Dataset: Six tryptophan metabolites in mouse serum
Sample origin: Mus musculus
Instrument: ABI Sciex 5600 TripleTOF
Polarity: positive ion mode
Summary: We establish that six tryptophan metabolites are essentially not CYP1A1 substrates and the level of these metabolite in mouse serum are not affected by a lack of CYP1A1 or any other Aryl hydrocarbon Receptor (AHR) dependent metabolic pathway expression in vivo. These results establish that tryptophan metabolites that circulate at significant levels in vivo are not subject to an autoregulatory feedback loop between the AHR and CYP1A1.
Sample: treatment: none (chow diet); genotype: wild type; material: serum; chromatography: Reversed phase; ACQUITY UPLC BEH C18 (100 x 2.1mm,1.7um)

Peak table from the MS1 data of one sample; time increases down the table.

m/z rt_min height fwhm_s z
263.9566 1.56 2.0e2 16 -
199.0192 1.56 1.9e2 21 -
234.9878 1.60 8.7e2 10 -
135.0014 1.60 3.1e2 10 -
188.9829 1.60 2.3e2 10 -
282.9293 1.60 1.6e2 16 -
84.0438 1.64 9.9e2 10 -
711.1247 1.64 7.8e2 10 -
429.5509 1.64 4.2e2 10 -
764.0430 1.64 1.8e2 13 -
651.1138 1.64 1.8e2 18 -
335.1235 1.64 1.7e2 39 -
334.0420 1.69 1.0e3 10 2
666.0684 1.69 8.6e2 13 -
275.5670 1.69 6.4e2 10 -
298.5693 1.69 5.6e2 10 -
318.0734 1.69 4.6e2 18 -
335.0433 1.69 4.4e2 10 -
326.0555 1.69 3.9e2 28 -
361.0017 1.69 2.7e2 16 -
245.0609 1.69 2.4e2 16 -
190.9642 1.69 2.4e2 16 -
392.2879 1.69 1.7e2 21 -
270.9683 1.69 1.3e2 23 -
146.1171 1.69 1.1e2 16 -
156.0749 1.69 1.1e2 13 -
291.9503 1.73 3.5e2 13 -
359.8337 1.73 2.5e2 13 -
217.0206 1.73 1.6e2 16 -
400.0073 1.73 1.6e2 16 -
427.0187 1.77 3.3e2 10 -
455.0463 1.77 2.0e2 21 -
363.1545 1.77 1.7e2 13 -
229.9739 1.81 2.7e2 18 -
413.2655 1.81 2.1e2 23 -
113.1070 1.81 1.9e2 34 -
158.1538 1.81 1.6e2 13 -
97.9678 1.86 2.9e2 28 -
448.1303 1.86 2.3e2 13 -
249.1859 1.86 1.5e2 18 -
515.0408 1.90 3.0e2 16 -
186.0032 1.90 2.4e2 16 -
280.0488 1.90 1.4e2 18 -
148.0462 1.94 3.0e2 16 -
755.0951 1.94 2.2e2 18 -
161.0945 1.94 1.2e2 28 -
711.1264 1.99 1.4e3 10 -
538.1245 1.99 1.1e3 16 -
141.0153 1.99 9.7e2 10 -
269.5672 1.99 8.9e2 18 -
702.0473 1.99 7.6e2 13 -
469.1040 1.99 7.1e2 13 -
657.1246 1.99 6.6e2 18 -
764.0438 1.99 5.9e2 8 -
262.0906 1.99 5.4e2 13 -
381.0911 1.99 5.4e2 16 -
669.0750 1.99 5.3e2 26 -
312.1719 1.99 5.1e2 21 -
679.1057 1.99 3.8e2 18 -
180.1015 1.99 3.7e2 10 -
270.0640 1.99 2.7e2 21 -
194.1172 2.03 8.3e2 13 -
733.1113 2.03 3.1e2 18 -
55.9338 2.03 1.2e2 36 -
241.1546 2.07 1.3e3 10 -
371.6052 2.07 4.3e2 26 -
428.0803 2.12 4.2e2 10 -
200.0006 2.20 3.0e2 16 -
131.6892 2.25 3.4e2 10 -
159.0665 2.25 3.4e2 21 -
164.9206 2.25 3.1e2 16 -
390.1362 2.25 3.1e2 16 -
56.0115 2.25 1.2e2 106 -
191.0811 2.29 6.7e2 10 -
204.1233 2.29 4.0e2 13 -
327.0901 2.29 2.9e2 18 -
383.9733 2.29 2.7e2 16 -
317.9965 2.29 2.5e2 13 -
141.9576 2.33 9.4e2 54 -
96.9603 2.33 3.7e2 13 -
149.0185 2.42 4.5e2 16 -
82.9960 2.42 1.5e2 18 -
128.9498 2.42 1.2e2 18 -
141.0537 2.46 3.7e2 10 -
656.1690 2.46 2.4e2 8 -
309.2056 2.46 2.2e2 13 -
257.1471 2.46 2.0e2 13 -
123.0445 2.46 1.3e2 16 -
249.1834 2.46 1.1e2 28 -
116.0691 2.46 9.0e1 31 -
125.0590 2.46 6.3e1 18 -
160.0741 2.51 1.2e3 10 -
243.0831 2.51 1.1e3 21 -
140.0677 2.51 3.1e2 70 -
162.0754 2.51 2.7e2 31 -
245.0772 2.51 1.5e2 28 -
236.9430 2.51 1.3e2 18 -
143.9581 2.51 1.3e2 57 -
53.8447 2.51 1.2e2 16 -
115.9635 2.51 5.4e1 49 -
